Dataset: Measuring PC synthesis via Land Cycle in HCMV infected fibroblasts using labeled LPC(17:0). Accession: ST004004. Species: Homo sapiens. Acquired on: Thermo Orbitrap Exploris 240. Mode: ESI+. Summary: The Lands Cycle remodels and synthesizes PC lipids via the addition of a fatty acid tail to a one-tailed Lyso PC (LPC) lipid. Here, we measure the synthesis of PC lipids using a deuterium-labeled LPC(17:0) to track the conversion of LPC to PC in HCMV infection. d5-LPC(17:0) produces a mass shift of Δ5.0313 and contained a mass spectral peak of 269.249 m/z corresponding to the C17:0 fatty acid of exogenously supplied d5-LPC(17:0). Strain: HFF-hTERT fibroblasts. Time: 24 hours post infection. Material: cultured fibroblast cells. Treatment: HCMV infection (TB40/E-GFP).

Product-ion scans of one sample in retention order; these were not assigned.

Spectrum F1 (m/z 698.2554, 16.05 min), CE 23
#, Product m/z, Relative
1, 610.6655, 14
2, 606.7224, 14
3, 537.4897, 18
4, 509.4551, 47
5, 481.4242, 15
6, 461.3305, 17
7, 441.1334, 12
8, 438.9825, 13
9, 397.3313, 25
10, 369.1229, 30
11, 295.1028, 36
12, 239.0945, 16
13, 210.7616, 13
14, 186.2217, 15
15, 102.1276, 100

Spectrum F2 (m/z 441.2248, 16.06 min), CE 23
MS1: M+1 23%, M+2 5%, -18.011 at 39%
#, Product m/z, Relative
1, 441.2977, 7
2, 441.2245, 100
3, 441.1909, 5

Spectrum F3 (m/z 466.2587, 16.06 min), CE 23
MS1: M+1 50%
#, Product m/z, Relative
1, 420.1346, 47
2, 410.0206, 52
3, 400.1487, 50
4, 381.1667, 100
5, 340.2536, 43
6, 203.0146, 51
7, 110.9602, 52
8, 107.9667, 49

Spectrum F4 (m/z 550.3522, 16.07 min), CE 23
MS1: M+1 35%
#, Product m/z, Relative
1, 449.4767, 100
2, 338.7276, 95
3, 304.3584, 82
4, 199.9437, 91
5, 130.8473, 97

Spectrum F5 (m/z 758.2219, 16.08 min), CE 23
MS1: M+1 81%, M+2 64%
#, Product m/z, Relative
1, 758.2206, 5
2, 503.1070, 49
3, 475.0038, 5
4, 429.0888, 55
5, 415.0373, 36
6, 359.0289, 32
7, 355.0704, 43
8, 341.0185, 8
9, 300.0624, 4
10, 299.0617, 100
11, 295.1032, 6
12, 281.0511, 27
13, 239.0952, 14
14, 225.0423, 7
15, 221.0849, 12
16, 184.0731, 5
17, 167.0556, 7
18, 149.0453, 9

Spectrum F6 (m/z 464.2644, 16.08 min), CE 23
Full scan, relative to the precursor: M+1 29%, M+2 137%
#, Product m/z, Relative
1, 315.0664, 100
2, 252.1347, 88
3, 189.2310, 96
4, 158.0284, 83
5, 97.9199, 83
6, 50.0321, 97

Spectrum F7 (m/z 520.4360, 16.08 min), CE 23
#, Product m/z, Relative
1, 478.3065, 79
2, 215.9592, 81
3, 204.3306, 98
4, 134.3019, 100
5, 111.8387, 86
6, 85.4412, 75
7, 69.4706, 87
8, 59.6254, 80

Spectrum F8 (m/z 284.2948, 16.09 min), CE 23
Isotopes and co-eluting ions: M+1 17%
#, Product m/z, Relative
1, 284.2946, 100

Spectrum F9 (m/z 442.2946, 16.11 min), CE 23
#, Product m/z, Relative
1, 442.2982, 100
2, 414.8819, 19
3, 340.6903, 21
4, 308.8874, 22
5, 257.8293, 17
6, 229.8670, 19
7, 130.8572, 20
8, 69.0613, 19

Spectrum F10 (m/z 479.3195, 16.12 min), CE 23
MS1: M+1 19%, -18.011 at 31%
#, Product m/z, Relative
1, 287.5449, 79
2, 212.8990, 84
3, 171.7954, 92
4, 127.1829, 79
5, 115.3391, 83
6, 102.4900, 89
7, 84.7602, 86
8, 74.4388, 76
9, 67.6948, 81
10, 64.6614, 91
11, 58.7324, 100
12, 56.5041, 77

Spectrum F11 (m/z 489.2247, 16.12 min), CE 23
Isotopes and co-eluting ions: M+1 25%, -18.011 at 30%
#, Product m/z, Relative
1, 489.2245, 100
2, 433.2515, 2
3, 400.9851, 1
4, 377.1879, 1
5, 373.4198, 1
6, 337.7576, 1
7, 285.2349, 1
8, 142.0781, 1
9, 98.9836, 1
10, 57.9424, 1
11, 54.0337, 1

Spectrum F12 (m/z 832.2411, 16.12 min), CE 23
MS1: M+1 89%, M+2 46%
#, Product m/z, Relative
1, 489.0570, 7
2, 429.0899, 15
3, 415.0376, 12
4, 361.6591, 6
5, 359.0281, 13
6, 355.0700, 100
7, 299.0625, 26
8, 281.0511, 13
9, 276.1655, 6
10, 239.0951, 16
11, 221.0848, 17
12, 97.9920, 6

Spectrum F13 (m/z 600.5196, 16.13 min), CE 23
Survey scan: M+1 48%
#, Product m/z, Relative
1, 416.2563, 82
2, 409.2563, 93
3, 355.3113, 93
4, 163.0331, 92
5, 133.0856, 100

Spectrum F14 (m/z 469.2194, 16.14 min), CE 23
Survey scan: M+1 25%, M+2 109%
#, Product m/z, Relative
1, 469.2193, 100
2, 398.2000, 2
3, 213.0005, 2
4, 201.9344, 2
5, 82.9099, 2

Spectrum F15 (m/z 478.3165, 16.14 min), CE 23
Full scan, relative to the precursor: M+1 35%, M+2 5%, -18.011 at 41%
#, Product m/z, Relative
1, 405.3753, 100
2, 355.7702, 89
3, 227.2845, 83
4, 223.0416, 78
5, 128.0483, 74
6, 84.9383, 84
7, 51.0743, 82

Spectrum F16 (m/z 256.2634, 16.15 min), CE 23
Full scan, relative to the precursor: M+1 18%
#, Product m/z, Relative
1, 256.2632, 100
2, 256.1863, 1

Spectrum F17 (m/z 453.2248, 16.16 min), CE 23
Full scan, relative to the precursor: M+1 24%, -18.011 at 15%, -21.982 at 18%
#, Product m/z, Relative
1, 453.2242, 100
2, 323.0861, 2
3, 307.9873, 3
4, 281.1740, 3
5, 183.1743, 4
6, 165.0869, 3
7, 155.1430, 6
8, 127.1116, 3
9, 95.0855, 3
10, 89.0596, 3
11, 81.0698, 8
12, 71.0853, 3
13, 57.0699, 5

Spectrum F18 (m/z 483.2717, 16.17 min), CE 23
#, Product m/z, Relative
1, 467.3583, 19
2, 456.0813, 10
3, 399.1775, 100
4, 329.2726, 10
5, 114.9358, 9
6, 107.9669, 42
7, 89.0598, 15
8, 78.0078, 10

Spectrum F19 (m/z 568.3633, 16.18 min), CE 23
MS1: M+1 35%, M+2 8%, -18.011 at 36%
#, Product m/z, Relative
1, 539.6371, 21
2, 527.5316, 21
3, 483.2708, 100
4, 334.0542, 25
5, 278.7887, 22
6, 273.9702, 33
7, 237.0179, 22
8, 209.0126, 21
9, 206.1244, 23
10, 109.8685, 23

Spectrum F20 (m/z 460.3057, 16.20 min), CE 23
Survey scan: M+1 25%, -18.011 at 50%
#, Product m/z, Relative
1, 219.5987, 100
2, 186.8265, 82
3, 135.4304, 73
4, 88.8086, 77
5, 82.9450, 89
6, 50.7406, 90

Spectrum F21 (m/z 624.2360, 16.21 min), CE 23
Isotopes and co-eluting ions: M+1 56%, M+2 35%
#, Product m/z, Relative
1, 572.9526, 84
2, 568.3231, 95
3, 518.9512, 100
4, 201.9438, 84
5, 192.2366, 85
6, 173.1800, 71
7, 111.0692, 82

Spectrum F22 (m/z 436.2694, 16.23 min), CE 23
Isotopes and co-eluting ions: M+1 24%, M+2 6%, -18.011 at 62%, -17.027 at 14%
#, Product m/z, Relative
1, 326.9177, 94
2, 227.8049, 99
3, 208.9838, 85
4, 184.8669, 100
5, 144.0586, 86
6, 135.8580, 86
7, 121.8853, 90
8, 61.9878, 86
9, 51.8978, 89

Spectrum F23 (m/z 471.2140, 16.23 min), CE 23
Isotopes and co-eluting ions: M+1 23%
#, Product m/z, Relative
1, 471.2144, 100
2, 461.9973, 3
3, 447.0732, 2
4, 376.1306, 2
5, 345.9463, 2
6, 339.9849, 2
7, 237.1341, 2
8, 138.0521, 2
9, 135.9440, 2
10, 68.9574, 2

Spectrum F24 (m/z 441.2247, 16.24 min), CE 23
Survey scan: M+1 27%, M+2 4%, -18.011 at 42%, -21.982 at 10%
#, Product m/z, Relative
1, 441.2978, 6
2, 441.2246, 100
3, 441.1909, 5

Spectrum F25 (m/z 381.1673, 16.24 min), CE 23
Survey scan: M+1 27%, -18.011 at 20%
#, Product m/z, Relative
1, 381.1672, 100
2, 141.8736, 1

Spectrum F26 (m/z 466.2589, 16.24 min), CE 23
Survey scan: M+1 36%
#, Product m/z, Relative
1, 381.1685, 100
2, 351.9660, 82
3, 335.6994, 66
4, 245.1950, 59
5, 223.2063, 70
6, 141.8587, 69
7, 107.9668, 81
8, 78.9784, 74

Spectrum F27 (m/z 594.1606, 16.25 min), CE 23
#, Product m/z, Relative
1, 569.7407, 88
2, 319.9226, 89
3, 262.1121, 73
4, 260.0453, 84
5, 178.9274, 74
6, 175.2099, 87
7, 120.8970, 77
8, 113.0237, 100
9, 80.9478, 87

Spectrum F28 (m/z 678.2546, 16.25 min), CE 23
#, Product m/z, Relative
1, 482.6888, 82
2, 331.4060, 76
3, 324.3868, 100
4, 290.2979, 75

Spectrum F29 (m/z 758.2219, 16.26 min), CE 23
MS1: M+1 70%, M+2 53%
#, Product m/z, Relative
1, 758.2203, 9
2, 503.1075, 57
3, 502.3292, 4
4, 429.0877, 61
5, 421.3616, 4
6, 415.0366, 43
7, 359.0287, 36
8, 355.0696, 35
9, 341.0184, 12
10, 299.0616, 100
11, 295.1030, 5
12, 281.0505, 34
13, 239.0948, 25
14, 225.0434, 10
15, 221.0847, 13
16, 167.0558, 11
17, 149.0452, 6
18, 116.0422, 4

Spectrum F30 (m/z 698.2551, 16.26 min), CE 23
#, Product m/z, Relative
1, 647.6435, 17
2, 537.4875, 33
3, 509.4557, 37
4, 481.4238, 33
5, 397.3323, 29
6, 369.1230, 71
7, 295.1033, 70
8, 294.1474, 18
9, 239.0956, 31
10, 221.0849, 24
11, 113.0830, 17
12, 102.1275, 100

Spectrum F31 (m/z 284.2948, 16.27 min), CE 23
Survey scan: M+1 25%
#, Product m/z, Relative
1, 284.2945, 100

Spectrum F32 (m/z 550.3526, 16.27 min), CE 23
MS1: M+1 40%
#, Product m/z, Relative
1, 462.4276, 100
2, 376.0152, 86
3, 300.9322, 82
4, 270.3024, 87

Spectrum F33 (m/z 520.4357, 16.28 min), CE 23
#, Product m/z, Relative
1, 408.6722, 90
2, 390.0771, 97
3, 256.8954, 100
4, 170.7864, 90

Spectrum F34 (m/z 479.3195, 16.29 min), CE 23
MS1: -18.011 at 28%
#, Product m/z, Relative
1, 451.3937, 83
2, 406.1306, 82
3, 254.0337, 84
4, 118.9217, 100

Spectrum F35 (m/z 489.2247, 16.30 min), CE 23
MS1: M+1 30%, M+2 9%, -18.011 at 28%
#, Product m/z, Relative
1, 489.2246, 100
2, 474.2946, 1
3, 433.2513, 2
4, 401.1805, 1
5, 377.1881, 1
6, 341.7049, 1
7, 288.8654, 1
8, 136.1457, 1

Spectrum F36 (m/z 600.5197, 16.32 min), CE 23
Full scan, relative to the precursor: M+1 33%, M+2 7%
#, Product m/z, Relative
1, 223.7533, 100
2, 193.0686, 93
3, 183.0671, 76
4, 89.0600, 89

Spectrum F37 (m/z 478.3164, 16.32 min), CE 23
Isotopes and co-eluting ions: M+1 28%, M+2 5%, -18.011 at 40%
#, Product m/z, Relative
1, 348.0394, 65
2, 224.1444, 61
3, 202.0658, 100
4, 106.0106, 62

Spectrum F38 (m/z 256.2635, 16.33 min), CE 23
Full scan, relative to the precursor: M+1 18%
#, Product m/z, Relative
1, 256.2633, 100
2, 256.1861, 1

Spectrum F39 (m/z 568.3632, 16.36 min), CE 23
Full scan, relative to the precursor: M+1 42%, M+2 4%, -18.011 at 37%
#, Product m/z, Relative
1, 483.2715, 100
2, 268.0114, 29
3, 77.9167, 25

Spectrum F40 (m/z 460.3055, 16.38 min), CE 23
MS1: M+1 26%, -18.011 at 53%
#, Product m/z, Relative
1, 260.9891, 59
2, 169.9273, 60
3, 127.0495, 50
4, 82.9448, 100
5, 57.9846, 54

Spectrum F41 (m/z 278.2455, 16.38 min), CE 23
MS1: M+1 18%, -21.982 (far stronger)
#, Product m/z, Relative
1, 278.2455, 100
2, 154.9299, 18
3, 149.0234, 49

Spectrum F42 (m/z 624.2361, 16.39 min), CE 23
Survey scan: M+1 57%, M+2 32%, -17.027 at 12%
#, Product m/z, Relative
1, 315.7429, 77
2, 295.1019, 100
3, 243.7274, 70
4, 239.0961, 90
5, 225.0424, 85
6, 221.0597, 66
7, 196.0181, 81
8, 133.0809, 69
9, 115.0165, 69

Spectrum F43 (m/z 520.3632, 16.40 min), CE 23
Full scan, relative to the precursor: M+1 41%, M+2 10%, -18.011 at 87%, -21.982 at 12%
#, Product m/z, Relative
1, 474.8419, 75
2, 472.1208, 75
3, 300.0626, 100
4, 207.2403, 76
5, 182.7881, 72

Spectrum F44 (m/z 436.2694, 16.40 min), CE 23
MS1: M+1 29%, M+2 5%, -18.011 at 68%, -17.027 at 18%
#, Product m/z, Relative
1, 427.4336, 90
2, 294.0840, 86
3, 286.3391, 85
4, 282.9800, 100
5, 142.9019, 92
6, 73.9630, 81
7, 68.0280, 83

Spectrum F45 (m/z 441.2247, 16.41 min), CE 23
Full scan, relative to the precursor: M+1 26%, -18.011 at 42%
#, Product m/z, Relative
1, 441.2978, 6
2, 441.2243, 100
3, 441.1912, 4

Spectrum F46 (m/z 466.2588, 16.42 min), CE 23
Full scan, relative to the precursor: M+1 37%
#, Product m/z, Relative
1, 381.1670, 100
2, 185.0286, 41
3, 118.1243, 38
4, 83.0880, 35

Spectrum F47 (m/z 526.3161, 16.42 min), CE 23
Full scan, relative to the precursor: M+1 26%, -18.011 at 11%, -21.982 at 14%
#, Product m/z, Relative
1, 441.2248, 100
2, 327.2018, 23
3, 206.8113, 11
4, 171.1190, 10
5, 137.8721, 10
6, 133.0862, 17
7, 107.9669, 16

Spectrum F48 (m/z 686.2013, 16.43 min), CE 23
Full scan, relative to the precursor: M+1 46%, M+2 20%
#, Product m/z, Relative
1, 686.2035, 10
2, 431.0868, 100
3, 430.0888, 33
4, 429.0886, 49
5, 361.0270, 25
6, 360.0288, 12
7, 359.0288, 19
8, 357.0680, 28
9, 356.0708, 22
10, 355.0691, 31
11, 343.0157, 6
12, 341.0175, 8
13, 299.0616, 9
14, 240.0945, 7
15, 239.0951, 15
16, 223.0811, 10
17, 221.0845, 15
18, 167.0553, 7

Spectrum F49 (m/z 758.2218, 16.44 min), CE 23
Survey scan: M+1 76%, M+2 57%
#, Product m/z, Relative
1, 758.2190, 9
2, 503.1075, 60
3, 429.0891, 55
4, 415.0368, 38
5, 359.0289, 39
6, 355.0700, 47
7, 341.0187, 10
8, 299.0619, 100
9, 295.1031, 5
10, 281.0510, 33
11, 256.1240, 4
12, 254.9930, 4
13, 254.3081, 5
14, 239.0947, 19
15, 225.0431, 7
16, 221.0847, 14
17, 167.0557, 9
18, 149.0451, 9

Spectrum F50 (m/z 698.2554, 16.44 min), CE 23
#, Product m/z, Relative
1, 675.8234, 14
2, 537.4897, 22
3, 509.4568, 35
4, 425.3638, 16
5, 397.3292, 11
6, 369.1216, 27
7, 312.8852, 13
8, 295.1028, 38
9, 239.0949, 20
10, 221.0843, 26
11, 102.1276, 100

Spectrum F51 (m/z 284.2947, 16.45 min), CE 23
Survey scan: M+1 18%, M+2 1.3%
#, Product m/z, Relative
1, 284.2946, 100

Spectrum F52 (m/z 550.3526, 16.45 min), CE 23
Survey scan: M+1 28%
#, Product m/z, Relative
1, 203.0699, 100
2, 157.9281, 74
3, 137.3679, 80
4, 97.6905, 72
5, 92.5115, 71

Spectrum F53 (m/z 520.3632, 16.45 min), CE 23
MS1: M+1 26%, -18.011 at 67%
#, Product m/z, Relative
1, 335.9734, 97
2, 250.8128, 100
3, 144.0896, 100
4, 66.0968, 93
5, 58.0763, 86

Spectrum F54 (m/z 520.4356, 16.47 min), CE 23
#, Product m/z, Relative
1, 514.7003, 99
2, 497.7918, 91
3, 475.8108, 91
4, 442.8245, 86
5, 434.2174, 100
6, 362.6680, 85
7, 195.9496, 90
8, 102.1282, 92

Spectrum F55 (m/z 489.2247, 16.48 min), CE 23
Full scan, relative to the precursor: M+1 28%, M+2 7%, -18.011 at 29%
#, Product m/z, Relative
1, 489.2246, 100
2, 480.4854, 1
3, 433.2511, 2
4, 311.1785, 1
5, 228.0630, 1
6, 223.9546, 1
7, 219.8831, 1
8, 124.8506, 1
9, 52.9010, 1

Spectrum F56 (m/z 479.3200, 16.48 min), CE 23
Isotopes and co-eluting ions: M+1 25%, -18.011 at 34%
#, Product m/z, Relative
1, 300.3690, 86
2, 232.1197, 100
3, 163.8435, 83
4, 153.8666, 88
5, 146.1153, 91
6, 130.8971, 88
7, 127.0283, 97
8, 96.1304, 86
9, 56.9324, 87

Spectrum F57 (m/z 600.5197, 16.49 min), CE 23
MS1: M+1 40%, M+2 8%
#, Product m/z, Relative
1, 429.3932, 97
2, 361.2920, 98
3, 181.9123, 100
4, 127.9172, 92
5, 113.9106, 84
6, 107.1217, 85

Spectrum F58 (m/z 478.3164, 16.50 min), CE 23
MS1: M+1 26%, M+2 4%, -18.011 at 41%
#, Product m/z, Relative
1, 461.9200, 86
2, 253.9275, 90
3, 156.0453, 93
4, 144.8903, 83
5, 60.0160, 83
6, 58.0781, 100
7, 55.9636, 80

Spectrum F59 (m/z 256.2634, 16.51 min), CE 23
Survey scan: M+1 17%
#, Product m/z, Relative
1, 256.2632, 100
2, 256.1858, 1

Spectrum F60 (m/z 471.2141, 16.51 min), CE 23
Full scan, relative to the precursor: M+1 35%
#, Product m/z, Relative
1, 471.2138, 100
2, 405.3211, 3
3, 175.8567, 2
4, 141.0202, 2
5, 123.8539, 3
6, 99.9059, 3
7, 52.0221, 3
